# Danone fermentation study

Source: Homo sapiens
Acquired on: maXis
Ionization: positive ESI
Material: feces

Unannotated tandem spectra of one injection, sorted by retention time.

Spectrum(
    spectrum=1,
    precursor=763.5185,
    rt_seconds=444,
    mz_array=np.array([184.0733, 305.1436, 310.6802, 337.0962, 425.2121, 712.3718, 759.5273, 761.4797, 761.5276, 763.5179]),
    intensity_array=np.array([16, 12, 11, 22, 14, 11, 22, 12, 36, 100])
)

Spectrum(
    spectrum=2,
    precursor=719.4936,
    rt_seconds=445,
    mz_array=np.array([99.0810, 184.0754, 227.1677, 271.1521, 283.2601, 443.3260, 611.8445, 717.4735, 717.5261, 719.4885]),
    intensity_array=np.array([5, 8, 5, 5, 6, 5, 6, 10, 9, 100])
)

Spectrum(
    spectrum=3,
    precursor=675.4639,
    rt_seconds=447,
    mz_array=np.array([121.1004, 239.1350, 262.9028, 337.0400, 337.1068, 365.1374, 366.1388, 672.4615, 673.4907, 675.4667]),
    intensity_array=np.array([4, 5, 5, 5, 42, 59, 4, 9, 18, 100])
)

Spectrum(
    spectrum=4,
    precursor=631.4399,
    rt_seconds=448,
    mz_array=np.array([283.2656, 284.2596, 307.1942, 394.9958, 446.2979, 489.2991, 589.3460, 628.4560, 629.4453, 631.4388]),
    intensity_array=np.array([4, 3, 3, 3, 3, 3, 3, 7, 12, 100])
)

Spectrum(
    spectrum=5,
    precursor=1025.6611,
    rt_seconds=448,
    mz_array=np.array([87.0421, 88.0466, 565.3122, 567.3658, 568.3647, 979.6481, 980.6697, 1021.7135, 1022.7101, 1025.6564]),
    intensity_array=np.array([8, 7, 5, 9, 5, 7, 6, 12, 11, 100])
)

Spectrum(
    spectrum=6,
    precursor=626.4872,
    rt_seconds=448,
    mz_array=np.array([89.0634, 101.0697, 133.0845, 151.1124, 239.0141, 283.2625, 284.2683, 311.0013, 623.3846, 626.4814]),
    intensity_array=np.array([15, 17, 24, 13, 16, 100, 36, 22, 16, 35])
)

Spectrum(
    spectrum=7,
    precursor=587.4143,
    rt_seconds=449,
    mz_array=np.array([117.0889, 137.1106, 175.1315, 191.1074, 365.7492, 411.3576, 551.4408, 585.3793, 585.4317, 587.4132]),
    intensity_array=np.array([3, 3, 3, 3, 4, 4, 3, 4, 5, 100])
)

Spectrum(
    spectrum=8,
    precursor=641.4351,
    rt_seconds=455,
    mz_array=np.array([117.0953, 164.9280, 186.1294, 244.1705, 305.1618, 630.9504, 638.9077, 638.9478, 639.4640, 641.4337]),
    intensity_array=np.array([10, 7, 5, 5, 6, 5, 5, 5, 15, 100])
)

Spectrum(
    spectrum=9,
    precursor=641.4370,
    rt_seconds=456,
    mz_array=np.array([117.0900, 186.1202, 233.1710, 325.2072, 337.1056, 630.4520, 638.9554, 639.3918, 639.4612, 641.4361]),
    intensity_array=np.array([12, 6, 5, 7, 5, 7, 8, 5, 7, 100])
)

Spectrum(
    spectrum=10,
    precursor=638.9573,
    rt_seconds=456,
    mz_array=np.array([117.0913, 186.1251, 309.2776, 325.2027, 337.1119, 505.3374, 635.4844, 636.5880, 637.3759, 638.9607]),
    intensity_array=np.array([23, 25, 56, 37, 46, 24, 29, 100, 22, 29])
)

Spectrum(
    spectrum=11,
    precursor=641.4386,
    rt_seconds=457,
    mz_array=np.array([81.0288, 95.0864, 117.0922, 175.1322, 186.1272, 249.1901, 630.4391, 638.6234, 639.4479, 641.4386]),
    intensity_array=np.array([6, 5, 12, 4, 6, 4, 5, 5, 10, 100])
)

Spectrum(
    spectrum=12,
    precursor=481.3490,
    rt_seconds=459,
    mz_array=np.array([85.0998, 117.0701, 125.0979, 142.9476, 171.0990, 385.1472, 422.3081, 478.3270, 479.3362, 481.3498]),
    intensity_array=np.array([4, 5, 5, 7, 5, 5, 5, 6, 17, 100])
)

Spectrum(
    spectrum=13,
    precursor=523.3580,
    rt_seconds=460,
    mz_array=np.array([136.1072, 151.1136, 211.0989, 212.1105, 215.1132, 283.7426, 309.2816, 411.0276, 521.2964, 521.3467]),
    intensity_array=np.array([9, 9, 17, 12, 9, 9, 15, 9, 16, 100])
)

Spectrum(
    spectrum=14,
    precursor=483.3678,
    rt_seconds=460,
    mz_array=np.array([81.0857, 85.0252, 97.0987, 125.0954, 189.1137, 265.2496, 481.2506, 481.3005, 481.3483, 483.3671]),
    intensity_array=np.array([10, 10, 12, 14, 20, 10, 11, 14, 59, 100])
)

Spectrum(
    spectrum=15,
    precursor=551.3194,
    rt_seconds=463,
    mz_array=np.array([87.0464, 114.0534, 167.1068, 337.1098, 452.2773, 477.2538, 537.4947, 549.3181, 549.3766, 551.3179]),
    intensity_array=np.array([12, 7, 10, 10, 8, 9, 7, 12, 28, 100])
)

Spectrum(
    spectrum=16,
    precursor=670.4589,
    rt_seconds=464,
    mz_array=np.array([101.0711, 117.0912, 233.1787, 327.1592, 360.2510, 667.4102, 667.5209, 668.3807, 668.4759, 670.4587]),
    intensity_array=np.array([14, 13, 12, 11, 14, 15, 22, 11, 14, 100])
)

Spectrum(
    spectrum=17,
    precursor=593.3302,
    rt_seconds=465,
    mz_array=np.array([108.0845, 142.9493, 173.0746, 254.1435, 277.2163, 327.3347, 422.3671, 590.3878, 591.4213, 593.3290]),
    intensity_array=np.array([11, 14, 12, 13, 10, 12, 10, 12, 25, 100])
)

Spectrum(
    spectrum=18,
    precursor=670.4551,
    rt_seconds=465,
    mz_array=np.array([101.0682, 215.1446, 273.1893, 311.2984, 313.1984, 563.3596, 667.4855, 667.9813, 668.5338, 670.4569]),
    intensity_array=np.array([17, 10, 13, 9, 10, 10, 9, 20, 16, 100])
)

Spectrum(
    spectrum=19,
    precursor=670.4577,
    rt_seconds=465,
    mz_array=np.array([117.0889, 175.1357, 186.1188, 233.1775, 365.1361, 667.5052, 667.9168, 668.4724, 668.5259, 670.4539]),
    intensity_array=np.array([11, 7, 7, 7, 8, 12, 7, 16, 12, 100])
)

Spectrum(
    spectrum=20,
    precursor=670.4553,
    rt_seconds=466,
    mz_array=np.array([117.0895, 175.1328, 215.1447, 273.1860, 455.3561, 659.9659, 667.5001, 667.9792, 668.4850, 670.4576]),
    intensity_array=np.array([14, 8, 9, 6, 4, 4, 9, 11, 6, 100])
)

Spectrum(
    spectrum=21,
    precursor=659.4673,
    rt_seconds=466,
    mz_array=np.array([117.0917, 175.1344, 186.1222, 215.1427, 233.1747, 244.1690, 273.1865, 309.2773, 657.4821, 659.4625]),
    intensity_array=np.array([100, 65, 42, 30, 34, 23, 17, 72, 26, 22])
)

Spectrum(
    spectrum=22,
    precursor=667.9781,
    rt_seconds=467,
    mz_array=np.array([117.0895, 175.1345, 215.1491, 244.1641, 273.1905, 331.2199, 659.9620, 664.3912, 665.4688, 667.9751]),
    intensity_array=np.array([100, 36, 76, 36, 48, 38, 38, 33, 42, 85])
)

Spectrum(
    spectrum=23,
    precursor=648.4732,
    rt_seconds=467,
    mz_array=np.array([108.0870, 117.0897, 175.1297, 233.1746, 262.2031, 337.1045, 338.1081, 645.4453, 645.4897, 646.4353]),
    intensity_array=np.array([4, 16, 6, 8, 5, 100, 18, 4, 3, 3])
)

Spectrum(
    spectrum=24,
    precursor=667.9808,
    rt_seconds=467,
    mz_array=np.array([117.0919, 175.1314, 186.1279, 233.1755, 244.1656, 313.1963, 337.1021, 659.4618, 665.4620, 667.9868]),
    intensity_array=np.array([100, 35, 42, 33, 44, 30, 33, 34, 32, 87])
)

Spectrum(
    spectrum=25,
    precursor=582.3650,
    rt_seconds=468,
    mz_array=np.array([85.1049, 87.0437, 117.0929, 200.0937, 267.1591, 329.1898, 546.2131, 579.8825, 580.3902, 582.3680]),
    intensity_array=np.array([8, 32, 8, 10, 10, 9, 9, 11, 37, 100])
)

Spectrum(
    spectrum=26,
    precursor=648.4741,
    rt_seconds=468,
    mz_array=np.array([108.0844, 117.0895, 175.1351, 204.1490, 233.1738, 234.1785, 337.1037, 338.1073]),
    intensity_array=np.array([4, 22, 18, 4, 10, 3, 100, 19])
)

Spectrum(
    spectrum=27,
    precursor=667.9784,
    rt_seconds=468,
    mz_array=np.array([81.0320, 117.0904, 186.1288, 215.1565, 233.1734, 244.1673, 302.2063, 665.4473, 665.5140, 667.9777]),
    intensity_array=np.array([27, 100, 63, 27, 29, 40, 29, 24, 40, 73])
)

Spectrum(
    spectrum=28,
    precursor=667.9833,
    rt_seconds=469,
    mz_array=np.array([117.0907, 175.1335, 186.1267, 215.1422, 233.1711, 244.1651, 273.1894, 659.4680, 664.6035, 667.9746]),
    intensity_array=np.array([100, 30, 34, 27, 27, 48, 36, 31, 24, 48])
)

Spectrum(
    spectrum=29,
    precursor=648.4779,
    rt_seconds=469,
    mz_array=np.array([117.0924, 146.1116, 175.1311, 204.1544, 262.2033, 291.2165, 337.0674, 337.1044, 338.1115, 645.4257]),
    intensity_array=np.array([26, 5, 9, 9, 4, 3, 6, 100, 12, 4])
)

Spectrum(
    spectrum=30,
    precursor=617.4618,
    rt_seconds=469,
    mz_array=np.array([171.1036, 327.2328, 375.2947, 427.3618, 596.4679, 614.3819, 615.4273, 615.5797, 615.9372, 617.4585]),
    intensity_array=np.array([4, 5, 5, 9, 4, 5, 8, 5, 4, 100])
)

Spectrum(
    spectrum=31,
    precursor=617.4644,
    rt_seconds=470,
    mz_array=np.array([85.1038, 87.0449, 137.1331, 155.1071, 180.1119, 597.4872, 614.4744, 615.3947, 615.4702, 617.4602]),
    intensity_array=np.array([8, 9, 9, 9, 9, 9, 14, 15, 11, 100])
)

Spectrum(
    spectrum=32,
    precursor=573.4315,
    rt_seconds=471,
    mz_array=np.array([87.0425, 120.9678, 165.0187, 257.0305, 261.1047, 313.0947, 443.2280, 570.4505, 571.4158, 573.4352]),
    intensity_array=np.array([6, 5, 6, 32, 11, 5, 8, 11, 8, 100])
)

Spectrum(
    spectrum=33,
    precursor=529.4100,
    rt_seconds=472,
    mz_array=np.array([108.0853, 123.1192, 313.2116, 357.6556, 412.7402, 425.2682, 526.4150, 526.8195, 527.3970, 529.4077]),
    intensity_array=np.array([4, 4, 4, 4, 5, 5, 5, 4, 9, 100])
)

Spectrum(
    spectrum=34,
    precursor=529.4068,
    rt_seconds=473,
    mz_array=np.array([116.0656, 136.1183, 227.1118, 276.1532, 303.1962, 307.7275, 407.6825, 527.3264, 527.3943, 529.4108]),
    intensity_array=np.array([9, 6, 5, 8, 6, 5, 7, 6, 7, 100])
)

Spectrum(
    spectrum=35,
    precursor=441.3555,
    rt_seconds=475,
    mz_array=np.array([129.0725, 135.1159, 189.1057, 270.2096, 297.2379, 423.3383, 425.3556, 438.3518, 439.3488, 441.3565]),
    intensity_array=np.array([6, 7, 7, 14, 6, 7, 6, 14, 14, 100])
)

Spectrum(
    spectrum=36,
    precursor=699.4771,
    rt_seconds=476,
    mz_array=np.array([117.0893, 175.1299, 244.1581, 337.0998, 349.1865, 688.4814, 696.5557, 696.9944, 697.4988, 699.4772]),
    intensity_array=np.array([8, 10, 5, 7, 9, 9, 6, 13, 8, 100])
)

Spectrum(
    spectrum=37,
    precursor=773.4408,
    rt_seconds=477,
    mz_array=np.array([184.0716, 337.1048, 338.1104, 459.3227, 460.3258, 461.3302]),
    intensity_array=np.array([7, 20, 8, 100, 29, 5])
)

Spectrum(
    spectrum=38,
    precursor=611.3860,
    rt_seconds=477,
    mz_array=np.array([87.0427, 172.1017, 203.1265, 229.1429, 261.1353, 588.3851, 608.3653, 608.9163, 609.4138, 611.3925]),
    intensity_array=np.array([6, 4, 6, 10, 4, 7, 4, 13, 15, 100])
)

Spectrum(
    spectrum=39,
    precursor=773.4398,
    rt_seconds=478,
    mz_array=np.array([184.0759, 337.1056, 338.1105, 459.3236, 460.3262, 461.3260]),
    intensity_array=np.array([7, 23, 7, 100, 38, 9])
)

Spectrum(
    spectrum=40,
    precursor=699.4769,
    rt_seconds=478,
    mz_array=np.array([117.0890, 133.0865, 175.1351, 186.1274, 244.1686, 349.1841, 459.3237, 696.9948, 697.5023, 699.4804]),
    intensity_array=np.array([8, 5, 4, 4, 5, 9, 8, 13, 11, 100])
)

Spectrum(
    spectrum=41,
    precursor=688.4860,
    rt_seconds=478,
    mz_array=np.array([81.0299, 117.0914, 118.0991, 175.1323, 186.1249, 215.1467, 233.1763, 244.1624, 389.2534, 621.4228]),
    intensity_array=np.array([25, 100, 18, 60, 28, 28, 56, 24, 20, 20])
)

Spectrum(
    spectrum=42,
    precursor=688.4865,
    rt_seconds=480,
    mz_array=np.array([115.0748, 117.0903, 118.0947, 175.1313, 186.1238, 215.1453, 233.1729, 244.1620, 273.1877, 313.2021]),
    intensity_array=np.array([18, 100, 18, 49, 70, 20, 21, 20, 29, 24])
)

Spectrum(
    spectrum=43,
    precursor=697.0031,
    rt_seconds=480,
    mz_array=np.array([117.0907, 175.1327, 186.1245, 215.1546, 233.1735, 244.1672, 389.2605, 679.4523, 695.4491, 697.0026]),
    intensity_array=np.array([90, 79, 35, 30, 51, 41, 33, 31, 33, 100])
)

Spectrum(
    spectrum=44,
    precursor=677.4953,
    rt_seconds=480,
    mz_array=np.array([108.0879, 117.0907, 157.1211, 175.1321, 204.1495, 233.1715, 337.1040, 338.1085, 365.1376, 366.1410]),
    intensity_array=np.array([7, 18, 7, 17, 6, 9, 62, 12, 100, 23])
)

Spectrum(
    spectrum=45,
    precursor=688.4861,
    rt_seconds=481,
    mz_array=np.array([81.0304, 117.0910, 175.1342, 186.1270, 215.1456, 233.1759, 244.1671, 273.1898, 447.2991, 686.5005]),
    intensity_array=np.array([31, 100, 51, 47, 34, 28, 38, 19, 18, 18])
)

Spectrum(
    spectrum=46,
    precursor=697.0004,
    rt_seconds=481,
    mz_array=np.array([101.0951, 117.0902, 215.1456, 244.1655, 302.2123, 331.2094, 337.1051, 383.2213, 447.2975, 696.9999]),
    intensity_array=np.array([20, 49, 21, 25, 26, 26, 21, 24, 36, 100])
)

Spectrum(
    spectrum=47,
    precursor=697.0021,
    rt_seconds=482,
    mz_array=np.array([117.0924, 175.1316, 233.1810, 273.1897, 383.2067, 389.2584, 505.3394, 679.4710, 688.4818, 697.0023]),
    intensity_array=np.array([31, 28, 22, 27, 20, 24, 22, 26, 28, 100])
)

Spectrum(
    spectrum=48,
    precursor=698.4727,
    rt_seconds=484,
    mz_array=np.array([87.0455, 115.0730, 117.0906, 157.1063, 244.1633, 413.2936, 447.3099, 695.9859, 696.4937, 698.4761]),
    intensity_array=np.array([14, 12, 29, 15, 14, 12, 17, 33, 15, 100])
)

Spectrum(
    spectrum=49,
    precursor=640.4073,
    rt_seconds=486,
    mz_array=np.array([87.0446, 229.1600, 283.2634, 287.1879, 309.2816, 617.9061, 637.5967, 637.9384, 638.4400, 640.4092]),
    intensity_array=np.array([17, 7, 10, 7, 7, 6, 12, 11, 21, 100])
)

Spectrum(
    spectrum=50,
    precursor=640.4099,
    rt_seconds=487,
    mz_array=np.array([87.0434, 200.1240, 229.1409, 258.1630, 325.2013, 637.3644, 637.5974, 637.9359, 638.4356, 640.4103]),
    intensity_array=np.array([20, 4, 4, 4, 4, 4, 6, 24, 14, 100])
)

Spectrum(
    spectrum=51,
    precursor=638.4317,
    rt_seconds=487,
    mz_array=np.array([87.0445, 200.1204, 258.1640, 283.2627, 284.2660, 309.2785, 310.2843, 325.2100, 636.5922, 638.4276]),
    intensity_array=np.array([100, 24, 22, 64, 34, 42, 19, 19, 76, 56])
)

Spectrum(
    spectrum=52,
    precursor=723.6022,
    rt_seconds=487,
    mz_array=np.array([115.0763, 175.1334, 184.0750, 185.0744, 204.1588, 273.1811, 337.1064, 720.5846, 721.4957, 723.6024]),
    intensity_array=np.array([4, 6, 5, 4, 4, 4, 6, 4, 6, 100])
)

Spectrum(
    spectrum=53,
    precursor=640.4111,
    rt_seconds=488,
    mz_array=np.array([81.0298, 87.0432, 88.0452, 145.0868, 200.1188, 637.6047, 637.9279, 638.4338, 638.5955, 640.4091]),
    intensity_array=np.array([4, 26, 4, 4, 7, 7, 26, 22, 4, 100])
)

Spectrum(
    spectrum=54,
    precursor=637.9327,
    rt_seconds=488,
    mz_array=np.array([81.0283, 87.0436, 283.2654, 309.2732, 354.3354, 476.2918, 617.4152, 634.5622, 635.9666, 637.9272]),
    intensity_array=np.array([14, 92, 49, 16, 15, 14, 17, 15, 18, 100])
)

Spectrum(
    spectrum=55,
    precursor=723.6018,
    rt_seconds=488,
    mz_array=np.array([87.0454, 117.0895, 166.1270, 184.0719, 233.1654, 337.1023, 720.4738, 721.4817, 721.5915, 723.5999]),
    intensity_array=np.array([7, 17, 7, 10, 10, 9, 6, 6, 6, 100])
)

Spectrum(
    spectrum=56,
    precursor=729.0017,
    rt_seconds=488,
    mz_array=np.array([81.0315, 87.0431, 117.0900, 273.1882, 337.1043, 447.3063, 726.0020, 726.5201, 727.5016, 729.0020]),
    intensity_array=np.array([5, 12, 12, 6, 5, 5, 10, 16, 7, 100])
)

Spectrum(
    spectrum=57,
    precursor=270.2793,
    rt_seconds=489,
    mz_array=np.array([86.1049, 148.0817, 233.1595, 238.7769, 241.9676, 242.8739, 252.2814, 270.2759]),
    intensity_array=np.array([5, 4, 4, 6, 5, 5, 5, 100])
)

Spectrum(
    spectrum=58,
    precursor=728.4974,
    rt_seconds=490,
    mz_array=np.array([117.0911, 175.1324, 186.1284, 244.1663, 302.2088, 679.4548, 725.5161, 726.0284, 726.5229, 728.4981]),
    intensity_array=np.array([7, 8, 4, 5, 4, 3, 4, 11, 10, 100])
)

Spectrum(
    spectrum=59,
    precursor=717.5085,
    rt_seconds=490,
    mz_array=np.array([101.0949, 117.0892, 157.1222, 175.1363, 186.1253, 215.1460, 233.1732, 273.1897, 715.4832, 715.5204]),
    intensity_array=np.array([32, 100, 18, 80, 68, 65, 21, 56, 19, 24])
)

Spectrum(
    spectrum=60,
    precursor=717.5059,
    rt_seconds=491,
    mz_array=np.array([99.0813, 117.0902, 175.1332, 184.0747, 186.1233, 215.1479, 233.1739, 244.1668, 273.1864, 407.2989]),
    intensity_array=np.array([17, 100, 61, 21, 56, 30, 44, 53, 37, 18])
)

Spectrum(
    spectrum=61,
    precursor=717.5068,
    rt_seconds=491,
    mz_array=np.array([117.0905, 175.1340, 186.1245, 215.1436, 233.1749, 244.1651, 273.1916, 389.2566, 447.2992, 505.3364]),
    intensity_array=np.array([100, 66, 40, 24, 26, 30, 25, 15, 15, 19])
)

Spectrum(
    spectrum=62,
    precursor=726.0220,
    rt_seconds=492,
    mz_array=np.array([101.0951, 117.0919, 175.1333, 233.1780, 302.2101, 337.1095, 722.5881, 723.3840, 723.6017, 726.0199]),
    intensity_array=np.array([23, 60, 36, 28, 31, 25, 35, 26, 23, 100])
)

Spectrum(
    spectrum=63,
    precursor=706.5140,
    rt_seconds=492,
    mz_array=np.array([115.0783, 117.0909, 137.1042, 175.1308, 204.1565, 233.1751, 291.2244, 365.1369, 366.1476, 703.6297]),
    intensity_array=np.array([9, 33, 13, 34, 16, 36, 11, 100, 12, 12])
)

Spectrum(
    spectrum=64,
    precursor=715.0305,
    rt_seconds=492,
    mz_array=np.array([81.0303, 117.0907, 175.1340, 186.1242, 215.1451, 233.1718, 244.1647, 273.1846, 389.2513, 711.5332]),
    intensity_array=np.array([53, 100, 79, 50, 53, 33, 35, 43, 34, 30])
)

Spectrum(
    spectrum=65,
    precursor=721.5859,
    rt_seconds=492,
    mz_array=np.array([117.0919, 175.1334, 184.0749, 186.1243, 215.1439, 233.1730, 273.1886, 302.2104, 302.7028, 721.5875]),
    intensity_array=np.array([52, 38, 22, 49, 25, 28, 30, 29, 19, 100])
)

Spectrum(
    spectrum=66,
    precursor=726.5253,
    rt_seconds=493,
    mz_array=np.array([99.0793, 117.0924, 175.1322, 215.1519, 233.1790, 717.5131, 723.3911, 724.3986, 724.9678, 726.5264]),
    intensity_array=np.array([43, 40, 93, 35, 37, 39, 40, 35, 42, 100])
)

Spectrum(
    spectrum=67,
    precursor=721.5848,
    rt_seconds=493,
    mz_array=np.array([117.0903, 175.1331, 184.0723, 186.1239, 215.1464, 244.1698, 389.2518, 505.3356, 621.4088, 721.5826]),
    intensity_array=np.array([100, 32, 42, 36, 52, 28, 26, 42, 25, 92])
)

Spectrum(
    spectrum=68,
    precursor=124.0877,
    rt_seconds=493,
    mz_array=np.array([107.0543, 124.0863]),
    intensity_array=np.array([3, 100])
)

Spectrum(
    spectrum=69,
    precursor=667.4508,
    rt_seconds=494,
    mz_array=np.array([87.0444, 117.0881, 200.1340, 203.1279, 309.2739, 311.2892, 375.3019, 646.4216, 665.4413, 667.4492]),
    intensity_array=np.array([100, 30, 39, 28, 25, 24, 22, 28, 35, 25])
)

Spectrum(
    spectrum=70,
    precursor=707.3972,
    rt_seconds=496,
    mz_array=np.array([117.0906, 365.1367, 633.3326, 651.3462, 670.4412, 704.4863, 705.4511, 705.4991, 705.6281, 707.3984]),
    intensity_array=np.array([26, 97, 10, 15, 11, 11, 14, 10, 9, 100])
)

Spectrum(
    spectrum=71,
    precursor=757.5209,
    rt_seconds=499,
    mz_array=np.array([117.0886, 184.0724, 215.1489, 233.1753, 365.1401, 366.1406, 679.4587, 755.0363, 755.5539, 757.5219]),
    intensity_array=np.array([11, 9, 6, 4, 29, 9, 5, 23, 19, 100])
)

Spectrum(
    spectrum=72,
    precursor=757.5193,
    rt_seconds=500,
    mz_array=np.array([117.0922, 175.1316, 184.0743, 186.1227, 233.1746, 365.1369, 366.1369, 755.0411, 755.5450, 757.5190]),
    intensity_array=np.array([5, 4, 3, 3, 2, 5, 2, 17, 11, 100])
)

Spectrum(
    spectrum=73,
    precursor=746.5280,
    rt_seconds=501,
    mz_array=np.array([117.0891, 175.1317, 184.0726, 186.1249, 215.1446, 233.1732, 244.1648, 302.2118, 447.2960, 744.8413]),
    intensity_array=np.array([100, 65, 71, 100, 60, 49, 79, 44, 38, 94])
)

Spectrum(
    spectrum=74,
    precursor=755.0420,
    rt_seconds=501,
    mz_array=np.array([99.0802, 117.0891, 186.1251, 215.1437, 233.1725, 244.1694, 302.7090, 365.1287, 751.5238, 755.0435]),
    intensity_array=np.array([19, 29, 15, 15, 12, 19, 12, 14, 12, 100])
)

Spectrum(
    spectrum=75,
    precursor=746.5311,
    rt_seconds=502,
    mz_array=np.array([115.0742, 117.0902, 175.1318, 184.0743, 186.1254, 215.1462, 233.1742, 244.1678, 273.1881, 744.8406]),
    intensity_array=np.array([23, 100, 57, 36, 44, 51, 35, 34, 23, 62])
)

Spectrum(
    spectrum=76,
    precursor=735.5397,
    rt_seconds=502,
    mz_array=np.array([99.0798, 101.0949, 115.0747, 117.0898, 175.1330, 184.0769, 233.1749, 262.1938, 337.1068, 733.5486]),
    intensity_array=np.array([23, 16, 25, 100, 76, 15, 68, 21, 13, 31])
)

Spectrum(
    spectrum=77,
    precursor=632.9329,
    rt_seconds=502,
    mz_array=np.array([81.0316, 99.0825, 203.1128, 283.2692, 309.2769, 337.1028, 629.9547, 630.4515, 631.4095, 632.9259]),
    intensity_array=np.array([11, 25, 10, 21, 16, 12, 16, 16, 20, 100])
)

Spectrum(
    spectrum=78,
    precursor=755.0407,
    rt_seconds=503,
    mz_array=np.array([117.0897, 175.1366, 244.1680, 273.1867, 331.2182, 447.2967, 505.3336, 621.4236, 680.4662, 755.0462]),
    intensity_array=np.array([38, 14, 13, 20, 14, 13, 25, 17, 12, 100])
)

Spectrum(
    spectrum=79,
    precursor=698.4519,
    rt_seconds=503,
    mz_array=np.array([87.0441, 203.1262, 243.1702, 287.1840, 337.1039, 695.5517, 695.9003, 695.9758, 696.4829, 698.4541]),
    intensity_array=np.array([15, 9, 6, 5, 5, 7, 4, 31, 40, 100])
)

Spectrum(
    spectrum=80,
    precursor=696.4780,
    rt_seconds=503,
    mz_array=np.array([87.0448, 115.0720, 203.1344, 261.1647, 337.1062, 675.4507, 675.9467, 690.8284, 693.5061, 696.4737]),
    intensity_array=np.array([100, 31, 22, 22, 29, 31, 22, 19, 46, 61])
)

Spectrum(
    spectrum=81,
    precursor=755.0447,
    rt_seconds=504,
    mz_array=np.array([117.0890, 175.1326, 244.1654, 273.1868, 302.2050, 447.2989, 621.4193, 746.5333, 753.0582, 755.0424]),
    intensity_array=np.array([76, 38, 43, 34, 23, 43, 34, 22, 21, 100])
)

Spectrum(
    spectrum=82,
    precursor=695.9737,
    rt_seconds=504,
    mz_array=np.array([87.0436, 190.8999, 200.1194, 203.1259, 287.1900, 345.2238, 408.2709, 693.5016, 693.9850, 695.9727]),
    intensity_array=np.array([70, 10, 9, 10, 20, 9, 8, 19, 9, 100])
)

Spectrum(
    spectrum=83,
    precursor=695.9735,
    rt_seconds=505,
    mz_array=np.array([87.0443, 88.0446, 145.0881, 203.1284, 341.1900, 675.4545, 693.4623, 693.4996, 693.9985, 695.9728]),
    intensity_array=np.array([60, 11, 13, 12, 9, 12, 11, 16, 17, 100])
)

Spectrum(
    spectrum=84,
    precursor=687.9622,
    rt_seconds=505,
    mz_array=np.array([81.0292, 87.0438, 88.0516, 157.1247, 200.1248, 203.1270, 258.1591, 337.1081, 685.4709, 685.5224]),
    intensity_array=np.array([14, 100, 9, 10, 16, 13, 13, 16, 10, 13])
)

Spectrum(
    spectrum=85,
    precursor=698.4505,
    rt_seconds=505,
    mz_array=np.array([87.0435, 200.1215, 203.1302, 229.1442, 337.1035, 675.4435, 675.9550, 695.9749, 696.4736, 698.4529]),
    intensity_array=np.array([23, 4, 4, 4, 4, 5, 3, 20, 22, 100])
)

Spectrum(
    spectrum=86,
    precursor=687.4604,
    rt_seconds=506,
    mz_array=np.array([81.0300, 87.0434, 108.0850, 117.0922, 200.1223, 229.1434, 258.1617, 261.1672, 685.4256, 685.5315]),
    intensity_array=np.array([46, 100, 17, 25, 55, 18, 20, 26, 19, 19])
)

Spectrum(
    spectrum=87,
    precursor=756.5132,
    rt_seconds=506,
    mz_array=np.array([117.0890, 184.0725, 215.1467, 244.1716, 273.1893, 679.4706, 746.5272, 754.0261, 754.5338, 756.5127]),
    intensity_array=np.array([13, 27, 12, 14, 14, 11, 16, 15, 12, 100])
)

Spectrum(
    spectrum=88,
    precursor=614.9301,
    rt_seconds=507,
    mz_array=np.array([87.0441, 99.0784, 278.6917, 606.2086, 611.4010, 611.5939, 611.8887, 612.3927, 612.4578, 612.9617]),
    intensity_array=np.array([62, 71, 68, 59, 57, 56, 61, 73, 100, 65])
)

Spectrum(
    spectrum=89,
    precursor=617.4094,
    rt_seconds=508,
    mz_array=np.array([99.0801, 157.1207, 233.1794, 352.2697, 594.9136, 614.4964, 614.9240, 615.4335, 615.4811, 617.4102]),
    intensity_array=np.array([9, 19, 6, 7, 11, 7, 25, 17, 12, 100])
)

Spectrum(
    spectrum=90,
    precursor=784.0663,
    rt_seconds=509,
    mz_array=np.array([117.0892, 175.1357, 184.0739, 233.1786, 244.1653, 505.3615, 781.5814, 782.4859, 782.5358, 784.0706]),
    intensity_array=np.array([32, 53, 96, 37, 28, 21, 50, 22, 40, 100])
)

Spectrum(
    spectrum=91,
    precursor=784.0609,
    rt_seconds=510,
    mz_array=np.array([117.0895, 175.1310, 184.0733, 233.1727, 260.2374, 273.1850, 291.2140, 775.5615, 781.5745, 784.0624]),
    intensity_array=np.array([42, 54, 28, 22, 19, 22, 22, 25, 24, 100])
)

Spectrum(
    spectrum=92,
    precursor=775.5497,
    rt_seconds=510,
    mz_array=np.array([117.0897, 175.1343, 184.0725, 186.1255, 215.1440, 233.1746, 244.1678, 273.1857, 331.2257, 773.5692]),
    intensity_array=np.array([94, 100, 52, 43, 35, 40, 32, 35, 32, 32])
)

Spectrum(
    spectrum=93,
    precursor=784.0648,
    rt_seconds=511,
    mz_array=np.array([117.0902, 175.1347, 184.0733, 186.1226, 244.1630, 337.1043, 621.4260, 781.5407, 781.5950, 784.0652]),
    intensity_array=np.array([52, 29, 22, 18, 19, 23, 20, 29, 33, 100])
)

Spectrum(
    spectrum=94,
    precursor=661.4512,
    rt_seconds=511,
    mz_array=np.array([157.1233, 158.1244, 206.1444, 273.2021, 309.2810, 337.1073, 353.2381, 658.9863, 659.4735, 661.4504]),
    intensity_array=np.array([8, 4, 5, 5, 15, 5, 4, 4, 14, 100])
)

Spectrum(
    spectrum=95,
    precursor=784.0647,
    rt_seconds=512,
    mz_array=np.array([117.0898, 175.1346, 184.0746, 233.1745, 244.1691, 447.2982, 737.5114, 781.5815, 782.1002, 784.0607]),
    intensity_array=np.array([47, 27, 18, 15, 14, 13, 16, 19, 13, 100])
)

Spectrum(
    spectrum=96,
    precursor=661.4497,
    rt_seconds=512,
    mz_array=np.array([87.0443, 157.1214, 203.1360, 206.1390, 309.2834, 417.2705, 496.2708, 658.9731, 659.5013, 661.4515]),
    intensity_array=np.array([10, 5, 6, 9, 27, 4, 5, 8, 7, 100])
)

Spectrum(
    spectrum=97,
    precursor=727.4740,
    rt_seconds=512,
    mz_array=np.array([87.0453, 108.0868, 117.0915, 166.1318, 175.1365, 200.1226, 337.1062, 724.9891, 725.5005, 727.4729]),
    intensity_array=np.array([15, 13, 24, 9, 10, 10, 9, 31, 25, 100])
)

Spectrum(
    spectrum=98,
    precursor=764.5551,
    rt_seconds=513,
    mz_array=np.array([87.0444, 108.0859, 115.0743, 117.0898, 175.1346, 204.1543, 233.1737, 262.1928, 291.2176, 337.1042]),
    intensity_array=np.array([22, 22, 28, 71, 100, 27, 44, 25, 24, 17])
)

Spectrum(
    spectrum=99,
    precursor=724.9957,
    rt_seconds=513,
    mz_array=np.array([87.0433, 99.0793, 115.0773, 117.0902, 166.1270, 175.1324, 203.1259, 233.1747, 722.5147, 724.9926]),
    intensity_array=np.array([59, 20, 19, 42, 15, 35, 16, 28, 19, 100])
)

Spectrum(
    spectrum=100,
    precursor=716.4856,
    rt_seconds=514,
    mz_array=np.array([87.0437, 115.0773, 117.0889, 184.0735, 203.1312, 229.1438, 233.1676, 258.1570, 319.2120, 337.1032]),
    intensity_array=np.array([100, 9, 17, 25, 14, 11, 9, 10, 10, 11])
)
